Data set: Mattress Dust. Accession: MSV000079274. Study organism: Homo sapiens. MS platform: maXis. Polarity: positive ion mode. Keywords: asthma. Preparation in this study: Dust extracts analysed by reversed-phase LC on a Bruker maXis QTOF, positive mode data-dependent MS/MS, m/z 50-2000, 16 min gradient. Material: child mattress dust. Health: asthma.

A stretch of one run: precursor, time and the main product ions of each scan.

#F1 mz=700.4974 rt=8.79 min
700.497, 100 | 309.299, 4 | 133.084, 4 | 281.244, 3 | 282.255, 3 | 177.110, 2 | 308.294, 2 | 184.074, 2

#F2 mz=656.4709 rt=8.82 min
656.472, 100 | 133.083, 2 | 309.297, 2 | 310.301, 2 | 459.276, 1

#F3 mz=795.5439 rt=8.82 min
795.543, 100

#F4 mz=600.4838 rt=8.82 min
311.295, 100 | 215.128, 67 | 312.298, 20 | 600.481, 19 | 216.133, 13 | 313.299, 2 | 125.097, 2

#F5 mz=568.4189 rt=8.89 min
568.418, 100 | 133.084, 7 | 368.354, 5 | 177.112, 4 | 283.267, 3 | 371.229, 3 | 311.297, 2 | 369.355, 2 | 553.419, 2 | 221.139, 2

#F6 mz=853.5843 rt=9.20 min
853.582, 100

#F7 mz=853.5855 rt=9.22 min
853.585, 100 | 471.243, 3

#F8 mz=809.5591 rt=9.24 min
809.558, 100 | 471.237, 3

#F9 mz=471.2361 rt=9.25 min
471.236, 100 | 142.940, 15 | 391.277, 5 | 347.264, 3 | 392.281, 2

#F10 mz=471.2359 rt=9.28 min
471.236, 100 | 142.939, 21 | 391.276, 9

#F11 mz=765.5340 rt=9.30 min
765.532, 100

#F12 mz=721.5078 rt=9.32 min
721.507, 100 | 133.087, 1

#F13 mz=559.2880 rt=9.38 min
559.288, 100 | 439.339, 8 | 479.335, 4 | 142.939, 3 | 440.337, 2 | 515.267, 1 | 516.267, 1 | 435.302, 1 | 480.332, 1 | 239.085, 1

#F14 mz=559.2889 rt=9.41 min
559.288, 100 | 439.337, 7 | 479.332, 4 | 142.938, 3 | 440.339, 2 | 480.334, 1

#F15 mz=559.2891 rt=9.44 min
559.288, 100 | 439.344, 9 | 479.330, 5 | 440.342, 4 | 133.086, 4 | 142.939, 4 | 177.114, 4 | 283.177, 3

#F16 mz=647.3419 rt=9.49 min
647.341, 100 | 527.392, 4 | 567.381, 2 | 528.399, 1

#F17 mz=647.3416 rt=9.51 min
647.341, 100 | 527.390, 4 | 528.394, 2 | 567.385, 1

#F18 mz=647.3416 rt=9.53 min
647.341, 100 | 527.391, 2 | 528.396, 2 | 239.086, 1

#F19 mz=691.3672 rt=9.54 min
691.366, 100 | 571.414, 3 | 133.088, 1 | 572.419, 1 | 591.434, 1 | 325.272, 1 | 688.474, 1

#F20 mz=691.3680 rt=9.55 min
691.367, 100 | 571.421, 4 | 166.087, 2 | 133.086, 2

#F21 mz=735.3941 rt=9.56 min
735.392, 100 | 379.283, 7 | 369.300, 3 | 615.444, 2 | 184.075, 2 | 616.452, 2 | 635.464, 2

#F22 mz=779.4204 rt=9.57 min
779.420, 100 | 184.073, 15 | 369.295, 5 | 678.474, 4

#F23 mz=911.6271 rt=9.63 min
911.627, 100 | 177.111, 4

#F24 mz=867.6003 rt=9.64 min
867.600, 100 | 867.488, 2

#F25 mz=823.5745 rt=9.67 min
823.573, 100 | 133.088, 3

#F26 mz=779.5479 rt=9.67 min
779.548, 100 | 184.074, 12

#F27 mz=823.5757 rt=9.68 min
823.575, 100 | 133.084, 1

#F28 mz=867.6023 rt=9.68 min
867.602, 100

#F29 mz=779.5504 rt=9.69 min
779.549, 100 | 184.077, 11 | 133.088, 3

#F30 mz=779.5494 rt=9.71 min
779.549, 100 | 184.074, 3 | 133.085, 1 | 177.109, 1

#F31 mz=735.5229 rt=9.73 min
735.523, 100

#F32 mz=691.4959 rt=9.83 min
691.495, 100 | 133.086, 1

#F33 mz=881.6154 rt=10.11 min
881.617, 100 | 305.979, 5

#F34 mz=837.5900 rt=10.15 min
837.590, 100 | 184.069, 5

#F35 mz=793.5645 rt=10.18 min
793.564, 100 | 411.216, 4

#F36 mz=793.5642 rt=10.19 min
793.565, 100 | 411.219, 3

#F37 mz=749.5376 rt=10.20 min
749.536, 100 | 411.210, 3

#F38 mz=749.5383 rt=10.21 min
749.538, 100

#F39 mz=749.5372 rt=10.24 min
749.537, 100 | 184.071, 2

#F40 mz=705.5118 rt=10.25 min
705.512, 100 | 184.072, 3 | 309.278, 2
